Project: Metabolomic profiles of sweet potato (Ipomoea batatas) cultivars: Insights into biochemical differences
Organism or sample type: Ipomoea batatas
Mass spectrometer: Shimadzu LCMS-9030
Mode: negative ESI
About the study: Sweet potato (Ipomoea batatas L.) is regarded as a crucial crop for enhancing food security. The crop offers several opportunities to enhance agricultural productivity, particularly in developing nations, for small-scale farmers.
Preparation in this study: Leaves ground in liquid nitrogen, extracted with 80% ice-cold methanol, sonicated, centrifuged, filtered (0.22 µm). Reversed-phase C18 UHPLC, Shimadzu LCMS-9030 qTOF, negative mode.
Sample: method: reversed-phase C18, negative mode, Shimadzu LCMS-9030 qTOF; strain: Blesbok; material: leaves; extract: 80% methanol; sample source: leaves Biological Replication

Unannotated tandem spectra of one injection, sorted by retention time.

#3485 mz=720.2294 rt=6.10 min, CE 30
mass              norm. int. [%]
275.2029          25
276.2029          31
397.1355          63
398.1380          47
415.1382          17
615.2095          100
616.2120          31

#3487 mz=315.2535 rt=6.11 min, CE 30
mass              norm. int. [%]
171.1372          100

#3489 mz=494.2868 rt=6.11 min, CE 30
mass              norm. int. [%]
161.0247          18
430.2323          31
462.2595          100

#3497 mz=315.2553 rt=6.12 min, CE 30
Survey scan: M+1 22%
mass              norm. int. [%]
300.7281          48
315.2557          100

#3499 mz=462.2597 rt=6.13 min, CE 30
mass              norm. int. [%]
179.0336          58
462.2587          100

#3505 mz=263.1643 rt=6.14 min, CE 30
mass              norm. int. [%]
205.1588          100

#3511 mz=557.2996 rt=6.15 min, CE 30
mass              norm. int. [%]
275.2009          100

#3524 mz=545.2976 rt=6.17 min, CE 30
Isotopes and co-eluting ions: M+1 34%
mass              norm. int. [%]
263.2010          100

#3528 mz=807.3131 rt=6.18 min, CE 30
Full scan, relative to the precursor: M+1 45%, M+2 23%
mass              norm. int. [%]
100.9329          62
130.9439          100
131.7711          4

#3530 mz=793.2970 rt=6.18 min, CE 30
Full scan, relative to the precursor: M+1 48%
mass              norm. int. [%]
116.9278          100

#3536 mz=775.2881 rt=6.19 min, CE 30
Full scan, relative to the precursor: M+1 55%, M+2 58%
mass              norm. int. [%]
387.1609          38
451.0533          69
739.2646          73
775.2850          100

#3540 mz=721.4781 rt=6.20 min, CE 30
mass              norm. int. [%]
101.0241          5
113.0241          3
119.0346          4
125.0242          5
143.0343          4
161.0449          5
179.0562          6
235.0822          13
253.0926          3
277.2173          58
287.0777          4
305.0879          4
397.1357          100
415.1464          41

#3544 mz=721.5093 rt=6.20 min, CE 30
mass              norm. int. [%]
101.0238          4
113.0240          3
119.0344          4
125.0242          4
143.0347          4
161.0454          4
179.0558          6
235.0823          12
253.0932          3
277.2174          52
287.0779          3
305.0883          4
397.1357          100
415.1462          43

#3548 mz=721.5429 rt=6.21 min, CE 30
mass              norm. int. [%]
101.0240          5
113.0239          4
119.0345          4
125.0240          6
143.0343          4
161.0452          5
179.0560          5
235.0824          13
253.0934          3
277.2173          61
287.0773          4
305.0880          4
397.1357          100
415.1462          42

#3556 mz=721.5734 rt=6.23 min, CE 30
mass              norm. int. [%]
101.0240          5
113.0241          4
119.0346          4
125.0239          5
143.0345          4
161.0452          5
179.0557          5
235.0824          13
253.0930          3
277.2175          59
287.0773          4
305.0880          4
397.1358          100
415.1465          42

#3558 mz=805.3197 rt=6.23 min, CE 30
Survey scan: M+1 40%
mass              norm. int. [%]
128.9494          100
130.9431          10
397.1339          5
713.3050          12

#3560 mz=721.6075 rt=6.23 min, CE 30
mass              norm. int. [%]
101.0240          5
113.0239          5
119.0345          5
125.0241          5
143.0346          4
161.0452          5
179.0558          6
235.0823          12
277.2174          61
287.0772          4
305.0879          5
397.1357          100
415.1466          42

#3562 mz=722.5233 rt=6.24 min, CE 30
mass              norm. int. [%]
101.0241          6
119.0347          7
125.0240          6
143.0344          7
161.0452          7
179.0557          9
235.0827          17
236.0858          6
277.2175          46
278.2208          53
397.1357          100
398.1393          79
415.1463          42
416.1499          32

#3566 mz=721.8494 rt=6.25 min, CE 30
mass              norm. int. [%]
101.0238          6
113.0241          5
119.0346          4
125.0240          6
161.0453          8
179.0559          7
235.0820          17
277.2175          53
278.2208          30
305.0874          4
397.1359          100
398.1391          56
415.1462          43
416.1505          24

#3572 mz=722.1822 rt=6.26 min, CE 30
mass              norm. int. [%]
101.0237          6
119.0346          6
125.0240          6
143.0345          5
161.0452          6
179.0561          7
235.0820          16
236.0859          6
277.2175          45
278.2209          47
397.1358          100
398.1393          81
415.1464          40
416.1499          31

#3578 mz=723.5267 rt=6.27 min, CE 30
mass              norm. int. [%]
101.0235          8
119.0349          10
125.0238          9
179.0559          10
235.0827          18
277.2173          56
278.2208          48
279.2233          34
397.1359          74
398.1393          91
399.1404          100
415.1456          27
416.1500          37
417.1512          45

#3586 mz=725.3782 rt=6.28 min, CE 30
mass              norm. int. [%]
235.0856          30
236.0835          38
277.2144          38
278.2203          86
279.2234          52
398.1410          44
399.1427          66
400.1419          100
401.1482          66
419.1617          34
502.1732          14

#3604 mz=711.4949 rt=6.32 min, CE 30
mass              norm. int. [%]
161.0455          7
179.0567          4
235.0821          8
277.2165          48
305.0858          4
397.1361          100
415.1446          41

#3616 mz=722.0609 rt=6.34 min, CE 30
mass              norm. int. [%]
101.0237          6
119.0347          6
125.0238          6
143.0345          4
161.0453          7
179.0558          7
235.0827          14
236.0864          5
277.2177          44
278.2207          45
397.1357          100
398.1392          78
415.1463          41
416.1498          30

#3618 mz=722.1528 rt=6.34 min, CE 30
mass              norm. int. [%]
101.0238          6
113.0241          5
119.0345          7
125.0240          6
161.0452          6
179.0557          8
235.0822          14
236.0858          6
277.2172          42
278.2209          47
397.1357          100
398.1391          78
415.1465          40
416.1499          35

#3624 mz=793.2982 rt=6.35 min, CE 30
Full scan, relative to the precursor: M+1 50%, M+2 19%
mass              norm. int. [%]
116.9280          100

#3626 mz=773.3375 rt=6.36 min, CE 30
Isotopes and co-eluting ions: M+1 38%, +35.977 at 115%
mass              norm. int. [%]
449.0601          100

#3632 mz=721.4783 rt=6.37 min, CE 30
mass              norm. int. [%]
101.0241          4
113.0240          3
119.0347          5
125.0240          5
143.0346          4
161.0451          5
179.0560          6
235.0824          12
253.0929          3
277.2175          55
287.0777          3
305.0880          4
397.1358          100
415.1464          41

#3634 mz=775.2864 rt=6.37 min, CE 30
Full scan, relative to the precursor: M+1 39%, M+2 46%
mass              norm. int. [%]
116.9283          50
226.9638          21
387.1632          30
579.2249          51
691.2387          12
729.2750          30
739.2623          55
775.2872          100

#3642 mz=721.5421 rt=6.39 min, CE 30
mass              norm. int. [%]
101.0242          5
113.0240          3
119.0344          3
125.0240          5
143.0344          3
161.0453          5
179.0560          5
235.0823          12
277.2174          55
287.0776          3
305.0883          4
397.1357          100
415.1464          41
